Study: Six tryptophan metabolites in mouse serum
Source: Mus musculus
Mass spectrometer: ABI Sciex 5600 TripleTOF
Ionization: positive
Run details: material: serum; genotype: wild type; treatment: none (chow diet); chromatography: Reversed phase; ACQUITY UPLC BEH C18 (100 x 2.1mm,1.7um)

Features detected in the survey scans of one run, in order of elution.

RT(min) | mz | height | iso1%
18.82 | 422.2501 | 4.3e2 | -
18.86 | 800.5904 | 1.3e3 | -
18.86 | 788.5966 | 1.3e3 | -
18.86 | 432.7522 | 1.0e3 | -
18.86 | 803.5295 | 1.0e3 | -
18.86 | 803.5967 | 8.4e2 | -
18.86 | 601.3991 | 4.8e2 | -
18.91 | 771.5693 | 1.2e3 | -
18.91 | 858.5857 | 1.0e3 | -
18.91 | 433.2460 | 9.3e2 | -
18.91 | 228.1949 | 4.0e2 | -
18.95 | 765.5160 | 9.0e2 | -
18.95 | 390.7702 | 8.6e2 | -
18.95 | 409.7526 | 7.9e2 | -
18.95 | 415.2738 | 3.8e2 | -
18.95 | 412.7702 | 2.6e2 | -
18.99 | 840.5676 | 1.1e3 | -
18.99 | 850.5870 | 1.1e3 | -
18.99 | 781.0527 | 1.1e3 | -
18.99 | 928.4712 | 1.1e3 | -
18.99 | 848.5354 | 1.1e3 | -
18.99 | 823.5967 | 1.1e3 | -
18.99 | 706.5364 | 1.1e3 | -
18.99 | 703.5750 | 1.1e3 | -
18.99 | 800.5296 | 9.0e2 | -
18.99 | 880.4616 | 7.7e2 | -
18.99 | 765.5590 | 6.8e2 | -
18.99 | 269.2448 | 6.7e2 | -
18.99 | 435.7629 | 5.5e2 | -
18.99 | 319.1557 | 4.7e2 | -
18.99 | 886.4897 | 4.7e2 | -
18.99 | 872.5609 | 4.3e2 | -
19.04 | 849.5437 | 1.2e3 | -
19.04 | 787.0333 | 9.7e2 | -
19.04 | 707.5369 | 9.2e2 | -
19.04 | 706.5286 | 9.1e2 | -
19.04 | 812.0317 | 9.0e2 | -
19.04 | 831.5539 | 9.0e2 | -
19.04 | 868.6956 | 8.5e2 | -
19.04 | 397.1811 | 7.6e2 | -
19.04 | 435.7712 | 7.0e2 | -
19.04 | 702.5521 | 6.4e2 | -
19.04 | 826.5518 | 6.2e2 | -
19.04 | 643.2844 | 5.3e2 | -
19.04 | 60.0439 | 3.7e2 | -
19.08 | 747.5684 | 1.2e3 | -
19.08 | 729.5861 | 1.1e3 | -
19.08 | 391.2819 | 6.1e2 | -
19.08 | 366.3717 | 4.7e2 | -
19.08 | 882.4775 | 3.6e2 | -
19.08 | 850.5196 | 3.6e2 | -
19.12 | 411.7688 | 1.1e3 | 49
19.12 | 309.1292 | 8.5e2 | -
19.12 | 788.5849 | 5.0e2 | -
19.12 | 430.3703 | 4.7e2 | -
19.17 | 603.2889 | 1.2e3 | -
19.17 | 929.4745 | 8.0e2 | -
19.17 | 621.3003 | 7.2e2 | -
19.17 | 124.0860 | 3.6e2 | -
19.17 | 406.2501 | 3.5e2 | -
19.17 | 920.4681 | 2.7e2 | -
19.17 | 98.9606 | 2.4e2 | -
19.21 | 307.2636 | 8.9e2 | -
19.21 | 881.4736 | 6.9e2 | -
19.21 | 923.4869 | 2.0e2 | -
19.38 | 194.1179 | 6.6e1 | -
19.43 | 331.8828 | 2.4e2 | -
19.43 | 185.1135 | 1.6e2 | -
19.43 | 53.8439 | 1.0e2 | -
19.43 | 130.9336 | 8.9e1 | -
19.43 | 80.0490 | 8.9e1 | -
19.43 | 114.0902 | 6.3e1 | -
19.43 | 244.8834 | 6.3e1 | -
19.43 | 74.0596 | 6.0e1 | -
19.47 | 243.8845 | 1.9e2 | -
19.47 | 312.8056 | 1.9e2 | -
19.47 | 290.8570 | 1.3e2 | -
19.47 | 282.9123 | 5.4e1 | -
19.51 | 212.8800 | 4.0e2 | -
19.51 | 429.7351 | 1.9e2 | -
19.51 | 413.2628 | 1.5e2 | -
19.51 | 249.1829 | 1.5e2 | -
19.51 | 197.9155 | 9.3e1 | -
19.51 | 402.8081 | 8.3e1 | -
19.51 | 184.8845 | 6.6e1 | -
19.51 | 215.1260 | 6.5e1 | -
19.51 | 135.9249 | 5.6e1 | -
19.56 | 393.2908 | 1.9e2 | -
19.56 | 341.0905 | 1.9e2 | -
19.56 | 218.8623 | 1.3e2 | -
19.56 | 225.9102 | 1.3e2 | -
19.56 | 371.8305 | 1.3e2 | -
19.56 | 125.9616 | 9.4e1 | -
19.60 | 370.8345 | 3.5e2 | -
19.60 | 356.2809 | 1.5e2 | -
19.60 | 286.8814 | 1.2e2 | -
19.64 | 285.8243 | 1.3e2 | -
19.64 | 348.7799 | 9.9e1 | -
19.64 | 368.8371 | 9.2e1 | -
19.68 | 137.9635 | 6.5e1 | -
19.73 | 425.7870 | 2.4e2 | -
19.73 | 358.8102 | 1.8e2 | -
19.77 | 263.8601 | 2.5e2 | -
19.77 | 68.4947 | 7.9e1 | -
19.77 | 70.9409 | 6.2e1 | -
19.81 | 295.8506 | 5.0e2 | -
19.81 | 379.7846 | 2.4e2 | -
